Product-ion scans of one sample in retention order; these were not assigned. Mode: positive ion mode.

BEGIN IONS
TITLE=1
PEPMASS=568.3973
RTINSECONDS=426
141.114 14
179.103 14
286.213 16
289.157 14
295.233 14
307.260 18
469.361 16
535.377 14
540.407 14
548.330 16
548.365 16
551.193 14
556.900 21
557.402 38
557.897 19
558.397 23
559.365 17
560.378 20
565.408 100
565.908 90
566.418 68
566.722 14
END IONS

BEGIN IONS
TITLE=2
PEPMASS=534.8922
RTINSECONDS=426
102.070 35
111.072 39
125.094 40
175.101 35
210.115 37
213.147 36
221.142 36
235.121 31
243.152 56
269.249 35
276.164 32
285.280 40
295.688 36
298.174 49
330.981 35
353.219 49
373.128 33
436.769 53
439.742 32
527.375 35
531.882 32
533.342 100
END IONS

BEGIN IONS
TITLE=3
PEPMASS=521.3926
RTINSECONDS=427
117.089 4
133.087 26
177.114 7
210.118 5
221.138 5
241.251 4
265.164 4
285.282 5
377.208 7
406.249 5
414.763 9
415.266 7
417.237 5
421.246 5
504.349 5
512.871 100
513.373 61
513.876 17
514.380 7
515.348 38
515.850 24
516.348 7
END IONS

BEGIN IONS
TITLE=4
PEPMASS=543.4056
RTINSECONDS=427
102.067 20
111.114 13
124.078 13
133.085 27
262.136 16
285.279 18
307.256 14
320.183 14
326.101 13
337.112 24
337.261 13
436.775 25
510.746 15
512.876 13
534.888 100
535.271 13
535.383 63
535.895 37
537.356 36
537.861 30
538.366 25
541.453 15
END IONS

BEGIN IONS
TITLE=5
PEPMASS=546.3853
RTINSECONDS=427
128.950 8
133.086 10
136.123 9
146.074 9
177.109 13
232.132 8
254.141 10
295.695 8
306.945 9
317.701 9
333.185 11
526.362 9
534.886 22
535.376 21
535.881 18
537.360 19
537.861 17
538.862 9
543.397 51
543.897 61
544.403 46
546.378 100
END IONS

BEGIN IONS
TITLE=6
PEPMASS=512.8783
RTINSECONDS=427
133.085 17
166.092 14
171.064 11
177.112 21
241.253 15
243.147 19
269.246 13
270.248 12
285.282 15
286.281 14
306.253 11
349.771 20
350.779 12
406.741 17
414.767 14
468.805 11
489.331 12
504.354 22
505.354 26
511.296 14
511.339 15
512.871 100
END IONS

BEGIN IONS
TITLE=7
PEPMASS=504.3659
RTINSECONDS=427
133.086 14
177.117 12
199.126 16
210.114 9
221.134 12
243.149 18
254.138 12
265.162 16
269.249 9
285.275 11
330.243 14
395.227 15
406.250 10
406.752 14
471.325 10
493.333 71
493.836 37
494.335 19
501.362 9
501.850 100
502.346 69
502.854 48
END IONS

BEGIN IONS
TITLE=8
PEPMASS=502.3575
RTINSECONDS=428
133.087 31
177.112 10
199.123 9
243.152 10
289.161 11
329.303 9
333.185 9
392.752 12
393.253 13
395.230 23
419.218 13
482.347 11
490.859 91
491.360 74
491.861 29
492.362 15
493.336 87
493.837 43
494.340 15
499.371 98
499.873 100
500.373 51
END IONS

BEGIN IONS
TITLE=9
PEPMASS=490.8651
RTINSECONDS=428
102.071 11
124.080 17
133.087 13
221.141 11
254.142 16
269.248 12
285.278 12
296.197 13
305.753 10
307.259 12
373.827 11
384.235 14
384.735 12
392.755 14
395.218 15
473.379 11
482.344 14
482.847 19
488.327 18
488.782 14
488.826 10
490.859 100
END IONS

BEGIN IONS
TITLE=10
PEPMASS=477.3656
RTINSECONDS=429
124.087 4
133.086 13
177.112 9
210.117 5
285.278 6
361.726 5
362.221 7
362.722 6
370.736 16
371.236 4
373.211 6
460.331 10
468.844 100
469.346 63
469.847 23
470.354 4
471.322 46
471.824 29
END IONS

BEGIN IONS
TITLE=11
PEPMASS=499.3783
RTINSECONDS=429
133.084 17
136.077 9
137.060 6
154.086 14
177.090 14
177.112 21
209.079 7
221.133 7
293.214 7
296.197 7
326.712 8
384.734 8
392.743 10
482.383 25
490.857 64
491.357 53
491.858 17
492.360 11
493.335 26
493.838 20
497.422 9
499.375 100
END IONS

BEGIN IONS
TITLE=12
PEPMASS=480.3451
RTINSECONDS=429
124.078 9
133.085 22
177.111 11
254.143 13
285.272 10
308.223 10
329.300 8
333.192 9
362.222 17
370.733 12
371.234 12
373.211 17
468.845 100
469.346 86
469.846 34
470.346 14
471.323 90
471.823 67
472.325 18
477.358 69
477.861 46
478.361 26
END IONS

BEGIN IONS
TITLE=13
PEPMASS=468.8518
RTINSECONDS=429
133.085 38
177.110 40
195.115 28
198.238 30
210.114 48
221.135 40
243.150 50
276.154 41
285.277 37
329.302 32
362.223 49
362.720 40
370.736 100
371.236 59
371.735 45
446.832 38
457.299 48
460.329 68
461.337 42
466.335 51
466.775 35
467.293 38
END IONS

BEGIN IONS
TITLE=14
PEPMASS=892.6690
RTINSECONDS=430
133.088 2
155.177 1
177.110 2
205.091 1
221.143 1
241.248 1
265.159 1
285.277 2
301.211 1
309.200 1
329.167 1
329.306 1
529.372 1
561.317 1
573.343 1
612.360 1
701.298 1
795.538 1
875.631 5
876.629 5
889.516 1
892.656 100
END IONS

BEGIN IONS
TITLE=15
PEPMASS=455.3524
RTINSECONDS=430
102.066 6
133.086 7
177.113 6
188.101 6
232.130 6
243.154 7
285.282 9
340.208 23
340.711 6
348.725 12
349.223 13
351.201 23
351.698 7
352.248 8
438.317 13
438.820 7
446.831 86
447.333 70
447.834 12
449.308 100
449.812 30
450.314 9
END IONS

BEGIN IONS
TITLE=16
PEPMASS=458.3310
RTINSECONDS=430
133.085 12
177.112 14
199.124 7
221.139 8
243.151 6
265.155 8
285.281 7
289.156 7
340.206 13
340.703 9
348.722 12
351.200 15
446.832 43
447.334 39
447.836 27
448.342 9
449.309 100
449.812 41
450.313 23
455.345 16
455.850 7
456.346 15
END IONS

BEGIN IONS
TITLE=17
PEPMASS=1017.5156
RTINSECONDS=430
173.093 57
177.090 76
201.105 90
223.091 52
225.092 50
279.176 67
313.276 62
395.375 69
428.216 57
441.192 88
445.268 57
495.258 62
531.758 60
590.400 55
599.281 67
600.284 52
697.648 67
745.331 100
746.350 69
799.390 88
861.910 52
895.450 64
END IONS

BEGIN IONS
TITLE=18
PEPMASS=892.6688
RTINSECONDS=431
133.084 5
139.074 2
177.110 3
191.178 2
193.091 2
221.138 3
250.135 2
329.303 2
353.215 2
427.208 4
465.277 2
466.329 2
496.354 2
525.284 2
547.316 2
795.538 3
831.394 2
875.625 7
876.633 4
877.621 3
889.564 2
892.657 100
END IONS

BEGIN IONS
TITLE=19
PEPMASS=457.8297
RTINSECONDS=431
102.064 11
113.133 16
117.094 11
121.101 11
139.111 10
166.095 11
286.075 11
325.288 15
351.198 24
351.695 16
377.215 16
421.342 16
438.815 20
446.832 57
447.332 56
447.841 19
449.308 100
449.806 61
450.314 24
455.349 40
455.849 15
457.823 58
END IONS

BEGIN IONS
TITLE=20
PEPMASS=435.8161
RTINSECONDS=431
133.085 15
196.019 6
221.133 10
232.128 14
255.226 6
286.734 7
318.195 13
326.165 8
327.214 7
329.191 23
329.687 9
377.214 6
415.297 8
416.808 9
417.332 14
424.819 22
425.320 45
425.820 15
427.297 100
427.797 50
428.303 13
433.334 14
END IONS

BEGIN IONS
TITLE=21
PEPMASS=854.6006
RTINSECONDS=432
155.175 9
163.029 9
291.197 11
311.185 11
323.235 11
369.217 9
427.200 16
462.378 10
469.341 11
491.304 10
591.487 10
631.448 9
735.362 10
794.347 10
823.393 10
827.501 10
846.211 10
849.634 18
850.634 100
851.641 40
852.641 11
852.945 11
END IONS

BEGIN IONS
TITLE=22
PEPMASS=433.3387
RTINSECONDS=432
109.099 9
112.086 9
133.084 12
166.090 15
177.110 19
196.019 13
221.153 11
232.134 15
233.069 14
318.196 24
326.710 21
329.189 35
329.694 13
354.148 18
413.266 14
416.309 23
424.817 87
425.319 65
427.294 100
427.798 43
430.346 10
433.338 23
END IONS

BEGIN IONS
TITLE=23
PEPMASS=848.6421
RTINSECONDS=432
133.087 2
167.108 1
176.104 1
177.113 2
179.127 1
221.133 2
265.167 1
329.322 1
339.030 1
354.225 1
363.198 1
415.139 1
428.212 1
464.493 1
523.429 2
686.518 2
808.010 2
831.592 7
832.617 5
833.615 2
845.492 1
848.630 100
END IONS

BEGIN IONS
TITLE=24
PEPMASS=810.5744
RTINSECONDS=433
205.156 1
284.278 1
295.203 2
329.304 2
333.136 2
345.360 1
353.261 2
355.209 2
355.262 1
359.243 1
367.195 2
483.345 2
645.030 2
730.292 2
778.861 1
789.580 2
790.569 1
806.600 12
807.608 7
808.595 3
808.861 1
810.563 100
END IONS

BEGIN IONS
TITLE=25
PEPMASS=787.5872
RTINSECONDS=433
119.095 9
125.132 9
131.070 11
133.086 18
161.115 9
175.096 14
177.116 27
178.118 9
197.222 11
221.137 13
265.169 14
269.247 32
285.279 14
329.300 23
353.268 13
417.297 9
418.366 9
455.332 10
547.402 12
570.355 9
591.364 25
787.577 100
END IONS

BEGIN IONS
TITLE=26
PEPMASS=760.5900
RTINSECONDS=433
117.090 1
133.086 3
177.111 2
205.142 1
221.140 1
265.167 1
266.170 1
283.178 1
285.279 1
329.304 1
353.217 1
366.132 1
373.329 1
397.248 1
427.209 1
503.299 1
547.334 1
743.554 10
744.552 3
745.557 2
758.458 1
760.580 100
END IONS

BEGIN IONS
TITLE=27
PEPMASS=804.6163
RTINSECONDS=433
133.084 35
177.111 35
184.077 11
189.081 11
197.230 13
202.112 13
239.151 16
285.290 12
289.261 12
293.173 11
311.189 32
329.304 29
351.208 11
353.214 19
405.221 15
459.271 12
477.363 13
547.404 13
749.431 13
787.576 100
788.575 30
789.596 13
END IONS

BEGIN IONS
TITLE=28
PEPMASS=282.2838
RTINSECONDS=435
95.085 30
97.104 25
99.079 28
109.100 52
113.095 29
114.091 50
125.096 39
125.127 27
128.108 78
135.116 43
139.112 37
149.131 74
153.130 25
177.163 47
184.161 40
192.183 31
198.188 37
226.224 38
247.134 26
247.240 70
248.246 46
265.253 100
END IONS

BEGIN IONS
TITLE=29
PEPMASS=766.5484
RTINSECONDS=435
128.083 5
149.954 6
163.115 5
205.105 7
257.234 5
267.189 5
299.275 5
323.221 6
365.135 5
399.133 5
422.761 6
429.373 5
467.312 5
639.337 6
641.380 5
687.331 5
732.502 6
745.553 6
746.547 7
762.584 27
763.577 7
766.537 100
END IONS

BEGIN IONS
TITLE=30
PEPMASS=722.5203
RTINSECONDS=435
184.108 1
221.136 2
330.309 2
701.540 5
702.528 3
718.556 9
719.444 2
719.487 2
719.567 8
720.567 1
722.511 100
END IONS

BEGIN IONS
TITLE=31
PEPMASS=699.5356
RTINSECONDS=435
117.091 11
125.131 9
133.085 43
141.164 9
161.119 12
177.111 39
178.112 9
221.137 21
265.167 18
269.247 25
285.277 20
286.276 10
310.204 10
329.303 40
343.151 14
353.215 17
373.327 12
503.308 13
523.414 9
567.444 9
655.499 17
699.526 100
END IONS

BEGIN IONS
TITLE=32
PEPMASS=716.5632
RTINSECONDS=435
117.093 4
131.072 4
133.085 33
161.120 5
177.112 32
197.224 6
221.138 24
265.161 10
283.261 5
285.281 21
309.187 13
327.201 7
329.306 10
330.308 4
353.218 7
373.341 7
397.241 5
503.308 13
567.445 5
699.525 100
700.526 29
701.529 15
END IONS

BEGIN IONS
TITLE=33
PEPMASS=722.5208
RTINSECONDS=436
95.085 35
99.047 34
177.110 32
178.120 34
229.145 43
263.238 32
269.034 37
283.153 32
287.300 29
297.293 29
307.260 82
311.196 34
314.004 37
366.137 31
369.867 34
381.116 34
395.317 34
437.332 43
543.337 34
567.775 35
718.555 63
719.553 100
END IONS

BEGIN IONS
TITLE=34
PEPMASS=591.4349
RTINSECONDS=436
95.085 18
101.026 9
119.086 9
133.104 9
157.105 8
171.085 8
172.105 8
209.154 8
211.142 9
229.085 8
298.168 9
337.118 8
357.315 9
393.355 8
411.362 100
412.363 28
412.409 9
429.373 24
436.243 8
495.362 8
589.417 18
589.503 8
END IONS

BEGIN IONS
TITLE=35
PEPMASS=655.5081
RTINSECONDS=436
117.090 32
131.070 18
133.086 100
161.117 21
175.097 18
177.114 89
178.115 16
197.228 15
221.138 41
241.249 19
258.147 15
265.164 34
269.247 18
285.278 62
286.283 18
329.306 44
330.304 15
337.109 15
338.106 18
339.112 26
365.135 16
611.468 18
END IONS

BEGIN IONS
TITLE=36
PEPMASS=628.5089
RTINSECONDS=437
117.092 2
133.086 6
177.111 6
221.139 4
222.145 1
265.164 2
285.279 5
286.281 2
309.187 3
329.306 3
353.216 2
371.228 2
415.255 5
611.473 33
612.476 13
613.480 3
628.500 100
END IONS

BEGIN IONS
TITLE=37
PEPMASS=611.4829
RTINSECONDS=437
117.094 11
133.085 100
161.114 12
177.112 54
178.120 14
197.225 15
221.140 21
242.250 11
265.164 24
267.179 12
269.248 24
283.173 11
285.278 32
309.187 14
327.195 20
329.301 17
397.258 12
415.253 38
416.254 13
435.361 13
524.424 11
567.449 15
END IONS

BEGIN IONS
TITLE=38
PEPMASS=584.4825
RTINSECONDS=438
133.086 8
177.111 12
178.115 4
221.142 6
265.164 5
285.279 6
327.205 3
329.302 5
371.227 9
372.232 4
523.430 3
567.447 65
568.450 27
584.474 100
END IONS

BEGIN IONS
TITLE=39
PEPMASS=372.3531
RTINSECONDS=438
105.072 44
106.086 100
167.136 35
217.148 37
235.204 35
243.153 39
255.982 35
257.154 35
297.245 39
311.297 91
312.299 44
333.245 48
350.184 39
353.163 37
353.204 39
355.326 39
369.259 39
369.374 35
370.273 48
END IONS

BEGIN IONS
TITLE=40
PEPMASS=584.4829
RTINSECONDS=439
133.086 16
177.112 15
221.139 6
265.164 6
285.279 15
329.304 7
371.228 16
567.448 100
568.450 29
569.451 5
END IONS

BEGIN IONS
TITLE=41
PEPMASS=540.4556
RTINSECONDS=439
133.086 17
177.112 13
197.227 4
221.137 5
285.280 11
327.202 25
328.204 4
329.305 11
523.421 100
524.424 41
END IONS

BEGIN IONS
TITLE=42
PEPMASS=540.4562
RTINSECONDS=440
133.086 16
177.112 10
221.138 5
285.279 11
327.202 15
329.305 8
523.420 100
524.425 25
525.427 5
END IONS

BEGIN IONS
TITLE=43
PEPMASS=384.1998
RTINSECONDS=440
99.957 16
121.965 16
159.966 18
161.135 19
173.098 19
178.999 18
191.137 24
200.056 18
228.078 31
247.209 17
251.088 18
272.069 100
273.075 19
307.290 18
311.066 19
319.182 18
349.311 16
361.226 17
367.340 18
END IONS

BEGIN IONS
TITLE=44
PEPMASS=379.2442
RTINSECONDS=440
105.033 5
177.070 10
203.072 12
204.080 29
205.087 4
232.074 26
233.079 6
250.086 100
251.088 33
377.312 8
END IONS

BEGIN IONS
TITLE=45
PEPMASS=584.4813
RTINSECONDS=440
117.092 10
124.078 7
133.086 41
175.108 7
177.111 19
197.128 7
221.138 15
241.243 10
250.078 8
283.260 9
285.276 14
309.193 7
328.147 7
329.301 18
371.230 15
424.213 8
479.392 7
523.407 8
567.446 100
568.453 19
569.455 15
582.368 10
END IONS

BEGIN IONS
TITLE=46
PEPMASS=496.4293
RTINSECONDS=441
133.086 17
177.112 16
283.175 20
285.279 9
329.306 8
479.395 100
480.398 27
481.401 6
END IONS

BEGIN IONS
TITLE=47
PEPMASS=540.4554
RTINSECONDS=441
133.085 20
177.112 14
221.139 9
285.278 10
286.282 5
309.191 5
327.202 17
328.206 8
329.307 10
330.307 5
435.366 5
479.391 4
523.421 100
524.423 34
525.427 8
END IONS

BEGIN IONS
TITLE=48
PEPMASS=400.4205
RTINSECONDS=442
121.106 6
146.969 6
167.175 5
177.865 5
217.197 5
222.015 5
229.200 5
252.151 5
262.996 5
264.268 5
338.368 9
343.135 5
348.374 9
352.385 4
359.291 5
364.401 9
365.395 4
379.325 6
382.405 88
383.408 38
400.415 100
END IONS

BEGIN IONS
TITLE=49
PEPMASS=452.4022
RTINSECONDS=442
133.086 19
177.112 11
239.149 30
285.279 6
329.304 4
435.369 100
436.372 28
END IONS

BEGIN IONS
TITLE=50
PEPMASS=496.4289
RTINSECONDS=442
133.086 14
177.112 11
239.147 6
283.176 26
284.177 4
285.278 9
329.302 6
479.394 100
480.395 22
END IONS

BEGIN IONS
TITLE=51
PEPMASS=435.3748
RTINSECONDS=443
89.060 12
105.066 10
117.092 10
125.135 11
127.149 14
133.086 100
134.090 15
139.147 10
141.167 32
151.099 24
177.113 35
178.112 11
195.124 11
197.227 11
239.148 100
241.254 16
250.169 11
261.149 11
285.281 27
326.156 16
329.303 25
330.303 17
END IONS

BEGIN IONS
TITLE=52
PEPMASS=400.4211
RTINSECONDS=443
111.005 5
124.120 5
133.104 6
133.901 5
165.084 5
189.163 7
223.210 5
229.191 6
231.097 6
237.157 8
259.084 5
268.210 6
276.138 7
314.219 6
317.913 5
355.318 5
364.387 12
381.387 6
382.406 100
383.408 23
385.195 5
385.418 7
END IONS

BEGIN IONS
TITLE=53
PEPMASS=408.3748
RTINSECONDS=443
133.086 21
177.113 6
195.123 40
196.128 4
285.279 6
391.342 100
392.345 27
END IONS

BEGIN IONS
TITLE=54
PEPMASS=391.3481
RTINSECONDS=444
89.055 6
105.036 7
127.146 11
133.086 49
134.091 11
135.100 7
141.163 19
145.098 7
155.179 6
177.113 27
177.881 7
186.007 7
195.122 100
196.127 13
197.123 6
197.225 14
203.150 6
324.133 7
330.305 6
369.156 7
389.390 10
391.343 72
END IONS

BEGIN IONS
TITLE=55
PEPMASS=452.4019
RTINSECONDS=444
133.085 30
134.092 5
151.096 7
177.113 17
195.120 5
221.139 7
239.150 58
240.153 8
241.251 7
285.278 8
324.115 4
329.302 11
369.299 12
381.342 5
435.367 100
436.371 18
437.368 6
450.270 4
END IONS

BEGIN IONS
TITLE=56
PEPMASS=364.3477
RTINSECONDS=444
107.069 4
133.085 32
134.092 5
151.096 100
152.101 11
285.276 4
347.315 48
348.320 15
END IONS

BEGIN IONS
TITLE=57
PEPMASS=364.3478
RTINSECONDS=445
105.034 5
107.079 6
133.087 33
134.091 7
151.096 100
152.101 5
163.075 5
197.224 12
241.253 5
285.284 9
347.316 65
348.319 21
END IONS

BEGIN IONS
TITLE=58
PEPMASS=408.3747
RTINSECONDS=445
95.073 6
103.050 7
112.993 6
113.131 9
127.077 7
133.084 8
151.098 6
155.182 7
156.107 8
157.103 7
177.114 7
195.122 38
209.137 12
210.147 8
221.091 6
251.046 10
252.050 10
291.206 7
347.315 7
384.271 8
391.341 100
392.346 28
END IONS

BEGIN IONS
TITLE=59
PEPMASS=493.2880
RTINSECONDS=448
133.104 5
140.030 5
143.105 6
144.089 7
145.105 6
171.066 6
183.185 7
191.142 6
239.191 5
343.257 6
348.968 5
413.321 100
414.175 5
414.328 18
414.379 5
415.324 11
416.337 6
429.344 11
430.354 5
435.114 5
445.343 6
457.324 8
END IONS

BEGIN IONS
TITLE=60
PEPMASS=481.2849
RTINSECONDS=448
99.037 77
107.087 81
114.101 92
115.046 77
120.084 77
134.101 100
136.061 92
141.111 77
174.033 85
183.213 73
201.036 77
223.130 85
243.156 85
333.216 100
373.220 88
392.267 81
428.335 92
442.022 77
443.344 81
458.726 81
461.321 88
478.318 88
END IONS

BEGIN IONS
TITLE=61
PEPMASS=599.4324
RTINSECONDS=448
99.116 15
121.098 13
125.101 12
141.113 22
155.096 12
219.215 13
245.892 11
262.977 12
309.278 100
310.283 32
334.157 12
365.138 26
365.198 13
371.367 11
393.303 11
442.386 13
446.262 12
448.268 13
463.807 14
499.201 11
591.911 12
593.889 12
END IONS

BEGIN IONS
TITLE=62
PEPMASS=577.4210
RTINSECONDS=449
121.104 15
124.078 15
149.130 32
174.075 17
193.085 16
195.101 16
233.087 17
240.108 16
261.109 43
283.247 15
309.277 100
310.280 36
325.206 17
337.104 51
343.222 15
365.142 20
449.831 16
568.892 31
569.399 27
569.903 18
571.879 31
575.420 17
END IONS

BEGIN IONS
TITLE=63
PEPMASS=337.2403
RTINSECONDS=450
105.038 69
107.044 66
121.104 76
133.102 66
139.997 79
141.166 76
149.018 72
170.994 83
191.010 76
205.199 69
209.125 90
213.057 69
216.161 69
247.109 83
254.144 72
270.099 69
277.256 69
293.031 72
293.995 79
324.215 100
335.186 72
335.230 72
END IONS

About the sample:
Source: Homo sapiens
Acquired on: maXis
Preparation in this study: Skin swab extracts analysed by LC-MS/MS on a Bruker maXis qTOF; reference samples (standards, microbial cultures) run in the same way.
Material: skin swab
Title: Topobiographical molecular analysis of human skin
